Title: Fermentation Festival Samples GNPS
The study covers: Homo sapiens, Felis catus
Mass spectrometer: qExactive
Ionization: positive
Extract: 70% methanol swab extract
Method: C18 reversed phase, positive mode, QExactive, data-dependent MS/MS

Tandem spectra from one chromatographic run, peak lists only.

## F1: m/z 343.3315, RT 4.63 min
326.3048/999; 308.2943/818; 343.3314/408; 240.2318/178; 325.3209/156; 114.0915/85; 115.0867/69; 254.2475/43; 149.0596/27; 237.2208/27

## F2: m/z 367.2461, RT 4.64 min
180.9895/999; 162.9789/158; 293.2104/157; 152.9946/151; 367.2514/53; 125.0961/45; 237.0517/42; 275.2002/42; 199.0005/37; 149.0598/33; 109.1016/31; 107.0859/31; 134.9837/27; 165.1273/26; 151.1117/25; 121.1013/24; 163.1117/24; 123.0804/20

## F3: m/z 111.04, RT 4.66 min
104.6806/999

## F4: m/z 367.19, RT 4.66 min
180.9895/999; 162.9789/160; 152.9946/155; 237.0520/44; 199.0000/38; 134.9840/34; 293.2105/30

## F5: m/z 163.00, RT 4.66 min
139.9820/999; 105.0337/293; 116.9663/276; 107.0857/22

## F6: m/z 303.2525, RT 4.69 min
109.1014/999; 285.2420/976; 123.1170/442; 211.2055/277; 111.1170/268; 229.2160/247; 137.1324/210; 103.0756/88; 193.1950/54; 151.1481/52; 117.0912/38

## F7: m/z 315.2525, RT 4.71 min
279.2312/999; 109.1014/877; 113.0963/663; 147.1165/512; 133.1011/430; 149.1324/413; 121.1012/401; 123.1169/400; 107.0858/382; 261.2207/382; 135.1167/332; 243.2103/308; 137.1325/284; 149.0595/225; 159.1164/205; 131.0854/204; 165.1274/203; 163.1480/201; 161.1323/192; 173.1324/191; 119.0856/190; 155.1064/174

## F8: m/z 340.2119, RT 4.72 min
287.1637/999; 221.1170/729; 259.1687/483; 305.1745/216; 153.0908/132; 277.1797/126; 219.1365/99; 179.0696/98; 195.1010/90; 207.1005/75; 269.1532/66; 107.0856/58; 120.9955/56; 171.1014/52; 109.1013/44; 135.0804/39; 241.1571/39; 323.1853/38; 179.1059/24; 203.1065/23; 205.1222/22

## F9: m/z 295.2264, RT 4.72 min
277.2157/999; 295.2264/695; 165.1272/484; 151.1116/326; 107.0858/302; 109.1014/289; 125.0961/253; 121.1013/230; 135.1167/230; 133.1011/215; 113.0963/190; 119.0856/182; 147.1166/180; 161.1324/170; 259.2052/146; 105.0701/137; 149.1324/136; 137.0959/111; 149.0960/97; 249.2210/95; 179.1427/94; 123.1169/92

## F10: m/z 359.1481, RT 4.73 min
179.0701/999; 121.0285/813; 163.0751/803; 105.0338/506; 107.0496/30; 268.2628/20

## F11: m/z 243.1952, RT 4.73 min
109.1014/999; 123.1169/767; 189.1638/732; 133.1013/551; 107.0858/435; 121.1013/431; 179.1794/421; 243.1943/328; 197.1894/266; 147.1166/256; 119.0857/247; 111.1171/236; 161.1321/210; 135.1168/195; 207.1743/172; 159.0434/148; 137.0959/91; 125.0961/90; 105.0701/87; 151.1112/86; 145.1012/84; 137.1323/80

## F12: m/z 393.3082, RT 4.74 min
335.3029/999; 290.2450/650; 126.0526/610; 393.3081/381; 268.2631/288

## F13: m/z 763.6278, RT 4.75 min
393.3082/999; 290.2450/376; 335.3028/352; 126.0526/221; 268.2631/101

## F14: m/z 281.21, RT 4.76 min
263.2001/999; 281.2105/871; 151.1116/622; 137.0959/264; 109.1015/187; 165.1273/134; 147.1167/122; 107.0858/120; 121.1013/114; 133.1012/106; 119.0857/97; 149.0958/97; 245.1898/85; 161.1329/82; 125.0963/81; 175.1116/78; 235.2056/73; 105.0703/71; 135.1166/69; 207.1380/67; 131.0858/66; 123.0805/53

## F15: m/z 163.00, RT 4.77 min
139.9820/999; 105.0338/721; 116.9663/281; 131.0492/35; 145.0646/26

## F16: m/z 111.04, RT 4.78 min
107.5655/999

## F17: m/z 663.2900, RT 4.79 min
369.1940/999; 351.1813/943; 229.0745/448; 337.1030/330; 269.1041/273; 475.1654/164; 227.1272/135; 349.1984/130; 351.2205/119; 125.0957/103; 533.1700/95; 247.0844/93; 645.3893/90; 623.0820/87; 159.1598/85

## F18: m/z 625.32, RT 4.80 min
625.3184/999; 437.2140/824; 211.0938/474; 227.1276/226; 189.1121/50; 125.0962/46; 249.1091/40; 415.2300/26; 381.1782/21

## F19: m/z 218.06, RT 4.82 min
105.0338/999; 197.0119/524; 215.0224/151; 179.0013/142; 106.0369/28

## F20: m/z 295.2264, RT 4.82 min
277.2159/999; 107.0858/816; 179.1429/770; 125.0961/765; 133.1011/719; 151.1115/710; 135.1168/663; 109.1014/600; 295.2267/560; 119.0857/555; 147.1167/521; 121.1013/469; 149.1324/429; 105.0701/419; 161.1321/396; 111.0806/359; 165.1272/323; 163.1116/294; 259.2048/291; 137.0959/233; 135.0807/227; 159.1170/219

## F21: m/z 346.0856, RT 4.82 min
105.0338/999; 149.0596/555; 247.0078/285; 291.0338/187; 273.0235/177; 220.9921/123; 106.0371/38; 261.0229/28; 150.0628/27; 246.0113/22

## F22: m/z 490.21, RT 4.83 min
149.0596/999; 105.0338/859; 475.1057/823; 334.0956/810; 371.0797/303; 267.0536/146; 197.0119/110; 476.1085/70; 273.0771/61; 345.0644/54; 229.0743/44; 215.0225/42; 389.0904/41; 327.0534/41; 263.0928/35; 150.0630/33; 285.0637/30; 106.0373/29; 195.0497/28; 353.0691/26; 372.0829/25

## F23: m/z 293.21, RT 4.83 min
293.2105/999; 151.1116/828; 137.0961/579; 275.2004/439; 109.1014/285; 163.1117/268; 107.0859/255; 133.1012/238; 149.0958/229; 123.0805/226; 159.1168/211; 121.1014/208; 223.1321/195; 105.0701/193; 247.2063/188; 109.0651/184; 119.0856/181; 125.0961/173; 177.1274/172; 131.0852/168; 147.1163/161; 135.1164/160

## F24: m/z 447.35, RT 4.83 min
264.2682/999; 306.2784/210; 121.1011/56; 109.1015/48; 107.0858/39; 149.0595/35; 135.1168/20

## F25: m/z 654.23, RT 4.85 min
339.1100/999; 338.1075/985; 340.1127/521; 337.1042/504

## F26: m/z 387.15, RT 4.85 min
298.2738/999; 149.0596/154; 280.2633/142; 105.0338/120; 123.0803/120; 316.2827/114; 125.0961/113; 201.1483/107; 109.1015/42; 257.1356/33; 317.0044/32; 121.1010/31; 106.0372/30; 135.1175/30; 127.1119/29; 161.0086/28; 320.3692/23; 319.8651/22

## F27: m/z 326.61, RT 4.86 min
149.0596/999; 105.0338/715; 150.0629/107; 303.0709/60; 311.0756/58; 106.0371/55; 207.0500/33; 251.0760/27; 285.0605/24; 225.0600/24; 304.0728/23; 312.0776/22

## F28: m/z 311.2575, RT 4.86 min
311.2575/999; 121.1012/736; 135.1167/622; 109.1014/391; 107.0858/367; 149.1324/277; 123.1169/212; 111.1170/173; 137.1324/142; 111.0806/128; 155.1065/114; 163.1479/111; 219.2102/105; 125.0961/104; 139.1115/93; 293.2106/89; 237.2211/84; 137.0960/69; 153.1272/68; 275.2000/58; 177.1635/58; 119.0856/46

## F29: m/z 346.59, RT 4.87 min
105.0338/999; 149.0596/748; 247.0077/258; 291.0339/159; 273.0236/152; 220.9920/113; 106.0371/88; 150.0629/62; 248.0096/56; 163.0751/53; 274.0250/41; 292.0361/39; 261.0231/22

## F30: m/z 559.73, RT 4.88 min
447.1814/999; 507.0723/244; 429.1702/121; 451.0460/106; 494.0876/94; 448.1848/78; 311.2579/77; 347.0202/65; 149.0598/63; 372.0514/59; 172.9519/49; 525.0824/47; 228.9780/45; 311.1891/38; 299.2569/34; 433.0331/31; 391.1531/28; 210.9680/26; 508.0754/26; 476.0775/24; 329.0104/21
